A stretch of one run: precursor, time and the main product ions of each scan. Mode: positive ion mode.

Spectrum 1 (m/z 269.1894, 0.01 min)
M/Z = 69.0705, 81.0703, 83.0859, 84.9601, 95.0858, 107.0856, 109.1012, 123.1166, 145.0644, 145.1009, 147.1165, 157.0644, 158.0675, 159.1164, 171.0800, 173.1320, 185.0957, 185.1319, 186.9223, 187.1114, 189.1269, 199.1112, 199.1471, 200.1145, 213.1268, 213.1631, 214.1320, 214.9169, 215.1427, 227.1423, 228.1476, 228.2316, 232.9272, 241.1582, 254.1656, 269.1891
intensity = 1, 1, 2, 1, 2, 1, 2, 1, 2, 1, 1, 8, 1, 1, 5, 1, 3, 1, 1, 1, 2, 41, 2, 5, 14, 1, 1, 1, 3, 8, 1, 1, 1, 2, 1, 100

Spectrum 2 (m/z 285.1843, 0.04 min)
M/Z = 63.0003, 81.0703, 84.9601, 95.0859, 98.9844, 124.9997, 147.0800, 157.0644, 160.9761, 161.0957, 173.0594, 187.0751, 187.1114, 197.0956, 202.8949, 205.1218, 215.1062, 215.1421, 216.1095, 220.9055, 220.9431, 222.9684, 225.1270, 227.1428, 229.1218, 229.1582, 241.1581, 243.1376, 243.1738, 257.0802, 257.1893, 258.1928, 267.1737, 268.1774, 270.0880, 285.1841
intensity = 6, 4, 4, 3, 7, 5, 4, 4, 7, 3, 7, 3, 10, 6, 5, 7, 100, 3, 12, 4, 4, 4, 3, 4, 15, 11, 4, 8, 22, 4, 61, 11, 17, 3, 6, 79

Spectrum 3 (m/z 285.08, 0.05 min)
M/Z = 63.0002, 81.0703, 84.9601, 95.0857, 98.9843, 124.9996, 147.0799, 160.9760, 161.0956, 173.0593, 179.0009, 187.0749, 187.1112, 197.0116, 197.0956, 202.8948, 205.1217, 215.1060, 215.1416, 216.1092, 220.9053, 220.9431, 222.9683, 225.1263, 227.1424, 229.1216, 229.1580, 241.1579, 243.1376, 243.1736, 257.0802, 257.1891, 258.1928, 267.1734, 269.0801, 270.0876
intensity = 7, 4, 5, 4, 8, 6, 5, 7, 4, 7, 4, 5, 11, 4, 5, 5, 7, 100, 4, 10, 4, 3, 5, 4, 4, 16, 12, 4, 8, 24, 5, 63, 8, 17, 4, 7

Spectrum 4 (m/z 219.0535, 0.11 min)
M/Z = 56.9655, 57.0705, 69.0704, 84.9600, 89.0600, 103.0067, 119.0854, 129.0219, 131.0014, 133.0169, 136.9307, 141.0303, 141.9582, 143.0096, 147.0324, 148.0198, 154.9411, 157.0255, 161.0116, 162.0354, 165.0428, 172.9424, 172.9517, 173.0479, 173.1322, 177.9568, 178.0018, 179.0008, 190.9621, 191.0584, 192.0617, 195.9675, 197.0115, 201.1268, 209.0690, 219.0532
intensity = 7, 3, 3, 6, 9, 6, 3, 7, 3, 5, 26, 3, 10, 4, 38, 6, 100, 3, 7, 4, 7, 13, 82, 30, 3, 7, 5, 3, 8, 69, 3, 6, 3, 3, 5, 15

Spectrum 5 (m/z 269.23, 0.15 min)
M/Z = 55.0550, 69.0705, 81.0704, 83.0859, 84.9601, 95.0857, 107.0856, 109.1012, 121.1011, 145.0646, 145.1008, 157.0644, 157.1008, 158.0676, 159.1164, 171.0800, 173.1320, 185.0956, 186.9222, 187.1111, 187.1477, 189.1270, 199.1112, 199.1468, 200.1146, 204.9327, 213.1268, 213.1627, 214.1340, 214.9171, 215.1426, 227.1423, 228.1496, 228.2318, 241.1578, 254.1652
intensity = 2, 2, 2, 5, 3, 5, 3, 3, 2, 3, 3, 21, 2, 3, 2, 11, 2, 5, 5, 3, 2, 5, 100, 4, 12, 2, 32, 3, 3, 2, 7, 21, 3, 2, 6, 2

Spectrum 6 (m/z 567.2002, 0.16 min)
M/Z = 50.0599, 57.0541, 69.0706, 76.8750, 90.0548, 113.9763, 116.0337, 148.8679, 155.8132, 184.0729, 186.9220, 214.9170, 215.1063, 232.9276, 242.1259, 269.0802, 269.1897, 284.1035, 285.1069, 291.7727, 345.0820, 363.3602, 375.3225
intensity = 1, 1, 1, 1, 1, 2, 1, 2, 1, 2, 2, 13, 1, 7, 1, 5, 3, 100, 16, 2, 1, 1, 1

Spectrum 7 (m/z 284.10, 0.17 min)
M/Z = 63.0002, 69.0704, 81.0702, 84.9601, 95.0857, 98.9844, 109.1012, 124.9997, 147.0800, 160.9760, 161.0956, 173.0592, 179.0010, 187.1112, 197.0115, 197.0953, 202.8947, 205.1218, 213.0903, 215.1060, 218.9469, 220.9056, 220.9429, 222.9685, 227.1425, 229.1217, 229.1580, 241.1581, 243.1375, 243.1737, 257.0800, 257.1892, 267.1735, 269.0799, 270.0880, 284.1034
intensity = 8, 4, 5, 8, 6, 7, 4, 7, 4, 8, 5, 7, 14, 10, 16, 4, 6, 5, 4, 100, 9, 5, 5, 6, 5, 15, 11, 6, 7, 21, 5, 58, 15, 11, 6, 27

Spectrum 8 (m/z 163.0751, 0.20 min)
M/Z = 56.9655, 57.0706, 59.0499, 73.0290, 82.0142, 83.0859, 84.9601, 85.9635, 89.0601, 93.0702, 95.0494, 100.0246, 100.9911, 102.9705, 105.0336, 106.0370, 107.0704, 107.0856, 110.0489, 117.0699, 118.0349, 119.0014, 119.0175, 119.0541, 119.9753, 120.9808, 121.0647, 121.9578, 123.0402, 125.9861, 143.9964, 145.0096, 145.0168, 145.0342, 145.0645, 163.0749
intensity = 3, 8, 1, 1, 66, 4, 32, 2, 19, 1, 1, 100, 2, 9, 46, 2, 4, 2, 2, 2, 6, 2, 1, 5, 1, 2, 3, 6, 9, 4, 2, 1, 4, 2, 5, 29

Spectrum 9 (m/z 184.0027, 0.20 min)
M/Z = 56.9655, 60.9583, 72.9376, 81.0703, 84.9600, 95.0858, 98.9615, 98.9844, 99.9693, 101.9500, 102.9704, 105.0336, 113.9637, 114.9563, 115.9641, 117.9797, 119.9603, 119.9876, 120.9807, 123.1167, 125.9861, 127.0152, 137.9706, 141.9583, 142.9760, 143.9586, 143.9964, 160.9866, 161.9691
intensity = 1, 1, 1, 1, 100, 1, 1, 4, 4, 8, 27, 2, 16, 1, 1, 6, 10, 2, 6, 1, 38, 1, 6, 5, 2, 2, 11, 1, 1

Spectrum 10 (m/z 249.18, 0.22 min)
M/Z = 56.9654, 59.0498, 79.0546, 84.9601, 95.0858, 101.0599, 102.9704, 109.1012, 118.0777, 119.0810, 124.0869, 125.0901, 125.9861, 133.0645, 133.1009, 143.9964, 145.0168, 150.0672, 160.1243, 161.0957, 162.0990, 163.0274, 176.1191, 179.9902, 184.9508, 184.9691, 185.0118, 185.0478, 189.0906, 191.0586, 193.1218, 202.9797, 203.0585, 203.1063, 208.9432, 231.1009
intensity = 1, 1, 3, 8, 2, 1, 2, 1, 20, 1, 2, 2, 3, 2, 3, 1, 5, 12, 9, 100, 11, 3, 8, 2, 1, 7, 1, 2, 2, 2, 1, 1, 1, 4, 2, 5

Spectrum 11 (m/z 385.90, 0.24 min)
M/Z = 59.0611, 69.0704, 74.0969, 81.0703, 83.0860, 84.9601, 95.0859, 101.0600, 102.9703, 109.0647, 109.1013, 113.9744, 133.1006, 148.8659, 158.9278, 186.9221, 188.9182, 204.9331, 206.9284, 214.9170, 215.9204, 216.9502, 232.9275, 233.9312, 238.8838, 250.9377, 256.8939, 269.1891, 271.0597, 274.9049, 291.7828, 303.2166, 321.2255, 327.0772, 341.0923, 367.3355
intensity = 1, 1, 6, 4, 2, 4, 4, 1, 1, 1, 2, 1, 1, 1, 1, 12, 5, 4, 3, 100, 2, 4, 65, 2, 4, 10, 7, 3, 1, 1, 1, 1, 1, 4, 5, 1

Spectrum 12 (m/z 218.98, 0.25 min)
M/Z = 56.9655, 69.0704, 84.9601, 89.0601, 102.9705, 103.0069, 129.0221, 131.0014, 133.0170, 134.0046, 135.9261, 136.9308, 139.0148, 139.0330, 141.9583, 147.0325, 148.0201, 149.0117, 154.9413, 157.0253, 161.0117, 162.0358, 165.0429, 171.0409, 172.9519, 173.0481, 173.1323, 177.0066, 177.9571, 178.0018, 190.9624, 191.0586, 192.0620, 194.9726, 195.9677, 209.0689
intensity = 4, 3, 8, 6, 2, 6, 5, 5, 4, 4, 3, 23, 2, 2, 8, 29, 5, 4, 100, 4, 4, 5, 6, 3, 77, 24, 2, 3, 7, 3, 8, 54, 3, 4, 5, 4

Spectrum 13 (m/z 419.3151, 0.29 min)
M/Z = 57.0706, 67.0549, 69.0705, 71.0861, 80.0500, 81.0704, 84.9602, 85.1016, 86.0969, 88.0397, 93.0576, 95.0859, 108.0445, 109.1015, 113.9747, 149.0230, 150.0262, 155.0102, 167.0339, 186.9223, 204.9328, 214.9171, 216.9505, 232.9277, 234.9605, 243.1628, 250.9384, 261.1732, 291.7736, 295.1943, 313.2043, 319.1929, 326.0286, 337.2044, 350.8849, 362.8856
intensity = 19, 1, 2, 33, 1, 3, 4, 21, 4, 2, 2, 4, 42, 1, 1, 100, 5, 3, 2, 3, 1, 30, 3, 23, 2, 3, 3, 1, 1, 1, 4, 7, 4, 4, 1, 1

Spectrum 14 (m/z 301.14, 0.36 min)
M/Z = 81.0703, 84.9600, 95.0857, 102.9703, 109.1012, 172.9423, 190.9149, 195.9580, 203.1060, 205.1215, 208.9256, 213.0901, 213.1271, 214.9170, 215.1058, 218.9098, 219.0283, 219.8971, 231.1008, 236.9202, 237.9075, 253.1575, 254.9307, 255.1730, 255.9177, 268.1815, 269.0435, 270.0469, 273.1844, 283.0592, 283.1685, 283.2039, 284.0627, 284.1720, 285.0696, 301.1405
intensity = 1, 5, 2, 1, 1, 1, 4, 1, 1, 2, 2, 1, 2, 2, 1, 19, 2, 12, 2, 12, 16, 2, 2, 2, 1, 2, 100, 16, 1, 15, 6, 2, 2, 1, 1, 4

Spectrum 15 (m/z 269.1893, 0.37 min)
M/Z = 69.0704, 81.0703, 83.0859, 84.9601, 95.0858, 107.0858, 109.1012, 121.1012, 123.1167, 145.0644, 145.1008, 147.1164, 157.0645, 158.0678, 159.1167, 171.0800, 173.1322, 185.0957, 186.9223, 187.1114, 189.1269, 199.1113, 199.1480, 200.1146, 204.9330, 213.1269, 213.1631, 214.1311, 214.9172, 215.1428, 227.1425, 228.1494, 228.2316, 241.1579, 254.1652, 269.1893
intensity = 1, 1, 2, 2, 1, 1, 2, 1, 1, 2, 1, 1, 8, 1, 1, 5, 1, 2, 3, 1, 2, 38, 1, 5, 1, 13, 2, 1, 1, 3, 8, 1, 2, 2, 1, 100

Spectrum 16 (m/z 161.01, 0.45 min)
M/Z = 56.9655, 57.0706, 60.9583, 84.9601, 97.9916, 100.9912, 101.0598, 101.9501, 101.9772, 101.9843, 102.9704, 105.0700, 113.9637, 117.0383, 117.0698, 117.9797, 118.0283, 119.0015, 119.0853, 119.9569, 119.9604, 119.9876, 120.9808, 125.9861, 133.0169, 133.0645, 137.9707, 142.0171, 143.0852, 143.9964, 161.0119
intensity = 4, 2, 3, 100, 1, 4, 2, 4, 2, 2, 26, 1, 5, 2, 6, 1, 1, 6, 1, 2, 4, 5, 7, 20, 2, 9, 2, 4, 1, 6, 1

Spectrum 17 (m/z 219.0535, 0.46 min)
M/Z = 56.9655, 57.0706, 69.0705, 84.9602, 89.0601, 103.0069, 111.0022, 119.0855, 125.0175, 129.0221, 131.0014, 133.0171, 134.0047, 136.9308, 141.0305, 141.9583, 143.0098, 147.0325, 148.0202, 154.9413, 157.0257, 161.0117, 162.0357, 165.0431, 172.9519, 173.0482, 173.1322, 177.0068, 177.9573, 190.9531, 190.9624, 191.0587, 192.0621, 195.9678, 209.0691, 219.0535
intensity = 3, 2, 2, 6, 6, 4, 2, 2, 2, 6, 3, 2, 3, 24, 3, 5, 3, 26, 4, 100, 3, 4, 3, 5, 81, 21, 3, 3, 8, 2, 8, 50, 3, 5, 3, 12

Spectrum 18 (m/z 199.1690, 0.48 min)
M/Z = 55.9351, 67.0548, 69.0704, 70.0738, 70.9584, 74.0969, 74.9314, 76.9284, 81.0703, 83.0859, 84.9601, 88.9687, 93.0702, 95.0858, 96.9612, 100.0759, 106.9920, 107.0857, 107.9505, 111.1169, 112.1202, 114.9715, 116.9859, 117.9347, 117.9544, 117.9593, 121.1010, 128.9505, 135.9450, 135.9647, 146.9609, 153.9553, 158.0025, 158.9609, 163.1476, 176.9716
intensity = 5, 2, 65, 3, 3, 21, 3, 11, 3, 5, 4, 5, 3, 3, 31, 5, 4, 2, 11, 37, 3, 20, 3, 6, 11, 3, 3, 100, 33, 11, 7, 3, 3, 39, 3, 2

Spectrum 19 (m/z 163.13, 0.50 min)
M/Z = 56.9655, 57.0706, 73.0289, 82.0142, 83.0859, 84.9600, 89.0600, 100.0245, 102.9704, 105.0336, 106.0369, 107.0704, 107.0856, 110.0489, 117.0699, 118.0349, 119.0016, 119.0540, 121.9578, 123.0402, 141.0505, 145.0169, 145.0342, 145.0644
intensity = 1, 6, 1, 66, 2, 4, 14, 100, 1, 27, 2, 3, 1, 2, 1, 7, 1, 4, 5, 9, 1, 3, 1, 3

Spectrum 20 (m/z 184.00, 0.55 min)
M/Z = 56.9655, 60.9583, 72.9376, 84.9601, 95.0858, 98.9844, 99.9694, 101.9501, 101.9773, 101.9843, 102.9704, 105.0337, 113.9637, 114.9563, 117.9797, 119.9604, 119.9876, 120.9808, 125.9861, 127.0153, 131.9740, 137.9707, 141.9583, 143.9586, 143.9965, 159.9689
intensity = 1, 2, 1, 100, 1, 4, 2, 4, 1, 2, 29, 2, 22, 1, 4, 4, 4, 6, 39, 1, 1, 3, 6, 1, 11, 1

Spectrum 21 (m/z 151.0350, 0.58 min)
M/Z = 56.9654, 68.9827, 73.0653, 79.0183, 81.0703, 82.0142, 83.0150, 86.9930, 87.9938, 88.0045, 88.0235, 89.0600, 93.0701, 95.0857, 100.0245, 101.0252, 105.0034, 105.0700, 106.0041, 107.0856, 109.0649, 109.1013, 110.0087, 111.0092, 115.9640, 117.0909, 118.0349, 122.0190, 123.0804, 128.0190, 129.0195, 132.0033, 133.1008, 135.1012, 146.0294, 151.0348
intensity = 1, 4, 6, 2, 1, 28, 3, 16, 1, 3, 2, 6, 2, 1, 42, 3, 19, 1, 2, 3, 3, 2, 72, 7, 2, 1, 3, 1, 2, 100, 9, 2, 2, 3, 3, 2

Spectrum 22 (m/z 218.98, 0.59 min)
M/Z = 56.9655, 57.0706, 84.9601, 89.0601, 103.0069, 119.0855, 129.0220, 131.0013, 133.0170, 134.0046, 135.9264, 136.9308, 141.9582, 143.0096, 147.0325, 148.0202, 148.0386, 149.0117, 153.9359, 154.9413, 157.0253, 161.0119, 162.0357, 165.0430, 171.0410, 172.9519, 173.0481, 173.1319, 177.0066, 177.9571, 178.0020, 190.9623, 191.0586, 194.9727, 195.9673, 209.0692
intensity = 3, 2, 6, 6, 4, 2, 5, 4, 2, 4, 2, 22, 5, 2, 21, 5, 2, 3, 2, 100, 3, 3, 4, 4, 2, 86, 16, 2, 3, 7, 2, 9, 44, 3, 5, 3

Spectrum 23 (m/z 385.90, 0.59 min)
M/Z = 69.0704, 71.0860, 74.0968, 81.0703, 83.0859, 84.9601, 95.0857, 97.1013, 105.0699, 107.0856, 109.1011, 158.9272, 177.1271, 186.9224, 188.9174, 198.9394, 204.9326, 206.9283, 214.9169, 215.9203, 216.9500, 232.9274, 234.9594, 238.8839, 250.9379, 256.8937, 271.0589, 274.9045, 291.7856, 321.2270, 327.0771, 340.8527, 341.0925, 351.0158, 367.3346, 372.0480
intensity = 2, 1, 4, 2, 1, 8, 4, 2, 1, 1, 4, 2, 1, 10, 2, 2, 6, 4, 100, 2, 6, 62, 1, 5, 9, 10, 2, 2, 2, 1, 2, 2, 4, 1, 1, 1

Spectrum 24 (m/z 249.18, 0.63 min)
M/Z = 56.9654, 79.0546, 81.0703, 84.9600, 95.0857, 101.0598, 102.9704, 118.0776, 124.0867, 125.0899, 125.9861, 133.0645, 133.1007, 143.9965, 145.0168, 150.0671, 160.1241, 161.0956, 162.0988, 163.0272, 166.9585, 168.0327, 173.0480, 176.1191, 179.9900, 184.9691, 185.0117, 185.0479, 185.9703, 189.0905, 191.0585, 202.9794, 203.1057, 208.9430, 209.0245, 231.1009
intensity = 2, 2, 2, 21, 2, 2, 4, 20, 3, 3, 11, 2, 4, 3, 8, 12, 9, 100, 10, 8, 2, 2, 2, 7, 4, 13, 2, 2, 2, 3, 4, 3, 5, 2, 1, 5

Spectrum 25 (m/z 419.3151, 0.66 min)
M/Z = 57.0706, 69.0704, 71.0861, 81.0704, 84.9602, 85.1016, 95.0859, 108.0445, 149.0231, 150.0264, 167.0335, 186.9223, 204.9327, 214.9172, 216.9503, 224.8954, 232.9278, 250.9379, 295.1933, 313.2037, 319.1936, 337.2041
intensity = 17, 1, 34, 1, 1, 17, 2, 18, 100, 5, 1, 3, 3, 31, 2, 1, 21, 4, 2, 3, 3, 3

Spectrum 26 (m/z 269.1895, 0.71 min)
M/Z = 69.0705, 81.0703, 83.0860, 84.9601, 95.0858, 107.0857, 109.1013, 121.1010, 123.1168, 145.0646, 145.1010, 157.0644, 158.0676, 159.1165, 171.0800, 173.1322, 185.0957, 185.1321, 186.9222, 187.1112, 189.1270, 199.1113, 199.1472, 200.1146, 204.9332, 213.1269, 213.1627, 214.1339, 214.9167, 215.1427, 227.1425, 228.1483, 228.2316, 241.1581, 254.1658, 269.1892
intensity = 1, 1, 2, 1, 1, 1, 1, 1, 1, 1, 1, 8, 1, 1, 5, 1, 2, 1, 3, 1, 2, 39, 1, 5, 1, 12, 1, 2, 1, 3, 8, 1, 3, 2, 1, 100

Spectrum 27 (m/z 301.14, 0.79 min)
M/Z = 81.0703, 84.9601, 95.0857, 102.9704, 109.1011, 123.1166, 125.0958, 162.9201, 172.9422, 177.9475, 190.9149, 195.9580, 205.1218, 208.9255, 214.9170, 218.9098, 219.0283, 219.8971, 231.1011, 236.9203, 237.9075, 241.1580, 253.1584, 254.9310, 255.1732, 255.2102, 268.1815, 269.0435, 270.0470, 283.0593, 283.1683, 283.2043, 284.0627, 284.1722, 285.0706, 301.1403
intensity = 1, 5, 2, 1, 1, 1, 1, 2, 2, 2, 5, 2, 2, 3, 2, 23, 2, 19, 2, 16, 20, 1, 2, 3, 1, 1, 2, 100, 16, 15, 7, 2, 2, 1, 1, 5

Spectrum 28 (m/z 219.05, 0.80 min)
M/Z = 56.9655, 57.0706, 84.9601, 89.0601, 103.0069, 111.0022, 125.0178, 129.0222, 131.0014, 133.0172, 134.0048, 136.9309, 141.9584, 147.0326, 148.0202, 149.0121, 154.9413, 154.9613, 157.0255, 161.0118, 162.0359, 163.9465, 165.0430, 171.0411, 172.9520, 173.0482, 176.0515, 177.0067, 177.9573, 190.9530, 190.9624, 191.0587, 192.0620, 195.9672, 209.0691, 219.0535
intensity = 3, 1, 4, 3, 3, 2, 1, 3, 2, 2, 2, 25, 4, 16, 3, 3, 100, 2, 2, 4, 3, 2, 2, 2, 82, 14, 2, 2, 8, 2, 8, 35, 2, 5, 2, 8

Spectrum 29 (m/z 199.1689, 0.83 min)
M/Z = 55.9351, 67.0548, 69.0704, 70.9584, 72.0450, 74.0970, 74.9314, 76.9285, 81.0704, 83.0859, 84.9601, 88.9688, 89.9402, 90.9480, 95.0857, 96.9612, 100.0759, 106.9921, 107.9506, 111.1169, 114.9715, 117.9348, 117.9545, 117.9595, 121.1012, 124.9671, 125.0025, 128.9506, 135.9451, 135.9647, 146.9609, 153.9555, 158.0025, 158.1537, 158.9610, 176.9716
intensity = 4, 2, 41, 4, 2, 16, 2, 6, 2, 3, 4, 5, 2, 2, 2, 32, 5, 8, 12, 23, 21, 6, 7, 4, 2, 2, 2, 100, 33, 6, 7, 3, 7, 2, 38, 2

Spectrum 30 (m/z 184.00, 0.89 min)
M/Z = 60.9583, 72.9376, 84.9601, 95.0858, 98.9844, 99.9694, 101.9500, 101.9843, 102.9704, 105.0336, 113.9637, 114.9640, 115.9641, 117.9797, 119.0014, 119.9604, 119.9876, 120.9807, 123.1167, 125.9861, 127.0153, 131.9740, 137.9707, 141.9583, 143.9586, 143.9964, 159.9688
intensity = 4, 2, 100, 1, 4, 3, 3, 2, 27, 1, 25, 1, 1, 4, 1, 3, 2, 6, 1, 39, 1, 2, 2, 7, 1, 11, 1

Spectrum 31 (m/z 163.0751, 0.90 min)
M/Z = 56.9655, 57.0706, 82.0142, 83.0860, 84.9601, 89.0601, 100.0246, 102.9705, 105.0337, 106.0370, 107.0705, 110.0490, 118.0349, 119.0541, 121.9579, 122.0713, 123.0402, 125.9862, 141.0507, 145.0170, 145.0645, 163.0750
intensity = 1, 4, 66, 2, 11, 12, 100, 3, 24, 1, 2, 2, 7, 4, 5, 1, 11, 2, 1, 2, 2, 15

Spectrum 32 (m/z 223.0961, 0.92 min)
M/Z = 84.9601, 99.9708, 112.9669, 113.9637, 117.9812, 137.9639, 140.9613, 141.9583, 149.0230, 150.0263, 154.9413, 155.9743, 156.9822, 159.9455, 159.9688, 177.0542, 178.0575, 182.9019, 182.9616, 200.9720
intensity = 2, 2, 1, 11, 1, 2, 2, 12, 100, 6, 1, 1, 1, 1, 2, 13, 1, 2, 1, 1

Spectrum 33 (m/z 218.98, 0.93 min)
M/Z = 56.9655, 57.0706, 69.0704, 84.9601, 89.0601, 103.0070, 125.0176, 129.0222, 131.0013, 133.0172, 134.0045, 136.9308, 141.0304, 141.9583, 147.0325, 148.0202, 149.0120, 154.9413, 157.0254, 161.0116, 162.0356, 163.9464, 165.0434, 171.0411, 172.9519, 173.0481, 173.1322, 177.0067, 177.9572, 190.9530, 190.9624, 191.0586, 194.9729, 195.9672, 201.1269, 209.0690
intensity = 3, 1, 2, 5, 4, 2, 2, 3, 3, 2, 2, 24, 1, 4, 15, 4, 3, 100, 3, 2, 2, 2, 2, 2, 85, 11, 2, 3, 9, 1, 8, 30, 3, 5, 2, 3

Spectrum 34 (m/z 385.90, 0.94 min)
M/Z = 69.0703, 71.0861, 74.0969, 81.0703, 84.9600, 95.0859, 109.1013, 132.9018, 148.8644, 158.9272, 176.9380, 186.9222, 188.9180, 197.0111, 204.9325, 206.9283, 214.9170, 215.9204, 216.9501, 232.9275, 233.9308, 238.8839, 248.9006, 250.7297, 250.9383, 255.9431, 256.8945, 271.0594, 274.9046, 291.7762, 305.8454, 327.0762, 336.8558, 341.0916, 351.0162, 368.8432
intensity = 2, 2, 4, 3, 4, 2, 2, 1, 2, 2, 2, 10, 6, 1, 5, 6, 100, 2, 5, 59, 2, 5, 1, 1, 10, 2, 15, 4, 6, 2, 1, 2, 1, 1, 1, 1

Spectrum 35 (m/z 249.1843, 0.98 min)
M/Z = 56.9655, 59.0498, 79.0546, 84.9601, 95.0858, 102.9704, 118.0776, 119.0809, 124.0867, 125.0900, 125.9860, 133.0643, 133.1009, 143.9964, 145.0168, 150.0671, 156.9742, 160.1243, 161.0956, 161.9796, 162.0989, 163.0273, 166.9588, 176.1192, 179.9901, 184.9691, 185.0118, 185.9698, 189.0906, 191.0591, 202.9796, 203.1060, 208.9432, 208.9545, 231.1009, 249.1839
intensity = 2, 2, 2, 20, 2, 6, 21, 2, 3, 2, 10, 3, 4, 4, 9, 12, 2, 9, 100, 2, 11, 8, 4, 8, 6, 24, 3, 3, 3, 2, 4, 5, 2, 2, 6, 4

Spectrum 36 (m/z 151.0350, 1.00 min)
M/Z = 56.9655, 68.9827, 73.0653, 79.0183, 82.0142, 83.0151, 86.9931, 87.0157, 87.9939, 88.0046, 88.0235, 89.0600, 93.0702, 96.0209, 97.9916, 100.0245, 101.0253, 105.0034, 106.0041, 107.0856, 109.0649, 110.0088, 111.0092, 111.0791, 113.9637, 115.9641, 118.0349, 123.0401, 123.0803, 128.0191, 129.0195, 132.0033, 133.9744, 135.1013, 146.0295, 151.0350
intensity = 2, 4, 7, 3, 27, 3, 15, 2, 2, 5, 3, 7, 2, 2, 1, 40, 4, 18, 2, 2, 3, 72, 7, 2, 2, 3, 2, 2, 1, 100, 9, 2, 2, 3, 3, 4

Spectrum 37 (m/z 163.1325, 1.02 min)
M/Z = 56.9655, 57.0706, 82.0142, 83.0859, 84.9600, 89.0600, 100.0245, 105.0336, 106.0370, 107.0704, 107.0856, 110.0488, 117.0698, 118.0348, 119.0540, 121.9578, 123.0402, 145.0169, 145.0644
intensity = 1, 4, 64, 2, 2, 11, 100, 23, 1, 2, 1, 1, 1, 7, 3, 5, 11, 2, 3

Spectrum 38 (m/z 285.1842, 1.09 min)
M/Z = 63.0002, 81.0703, 84.9601, 95.0857, 98.9844, 124.9997, 147.0798, 160.9762, 161.0955, 173.0594, 179.0010, 187.1113, 197.0117, 197.0955, 202.8951, 203.0589, 205.1212, 215.1061, 215.1423, 216.1095, 220.9055, 220.9429, 222.9681, 227.1423, 229.1217, 229.1581, 241.1579, 243.1375, 243.1737, 244.1770, 257.0793, 257.1893, 258.1927, 267.1737, 270.0886, 285.1841
intensity = 11, 4, 8, 6, 11, 8, 5, 11, 4, 4, 5, 13, 6, 5, 4, 7, 4, 65, 6, 9, 5, 9, 9, 6, 16, 17, 4, 9, 33, 5, 4, 81, 13, 18, 5, 100

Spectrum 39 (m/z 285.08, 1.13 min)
M/Z = 63.0003, 84.9600, 95.0859, 98.9844, 124.9997, 147.0800, 157.0641, 160.9762, 161.0957, 173.0595, 173.0959, 179.0011, 187.1112, 197.0116, 197.0956, 203.0587, 205.1216, 213.1267, 215.1062, 215.1425, 216.1094, 220.9430, 221.9306, 222.9683, 227.1421, 229.1218, 229.1581, 241.1578, 243.1374, 243.1737, 244.1773, 257.0803, 257.1893, 258.1928, 267.1735, 270.0879
intensity = 13, 8, 7, 12, 11, 4, 5, 13, 6, 6, 4, 20, 14, 16, 6, 10, 5, 4, 74, 7, 8, 9, 4, 9, 7, 18, 23, 7, 13, 40, 5, 6, 100, 15, 20, 6

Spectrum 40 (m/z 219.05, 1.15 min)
M/Z = 56.9655, 84.9601, 89.0600, 103.0070, 129.0220, 131.0014, 134.0047, 135.9264, 136.9308, 137.9225, 141.0306, 141.9583, 147.0325, 148.0201, 149.0117, 153.9363, 154.9412, 155.9333, 157.0254, 161.0116, 162.0358, 163.9464, 165.0432, 171.0406, 172.9518, 173.0481, 173.1322, 177.0065, 177.9572, 190.9621, 191.0585, 192.0618, 195.9674, 201.1264, 209.0691, 219.0534
intensity = 2, 4, 5, 1, 2, 2, 2, 1, 25, 2, 1, 2, 11, 2, 1, 1, 100, 2, 2, 2, 2, 2, 2, 2, 76, 9, 2, 2, 9, 6, 23, 1, 6, 1, 2, 5

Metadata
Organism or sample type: Aspergillus wentii
Mass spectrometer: Q Exactive
Study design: Fungal artificial chromosome mass spectrometry (FAC-MS) study in which Aspergillus species extracts are used to detect metabolites from heterologously expressed biosynthetic gene clusters. Runs cover A. aculeatus, A. terreus and A. wentii, four each.
Title: FAC-MS A terreus
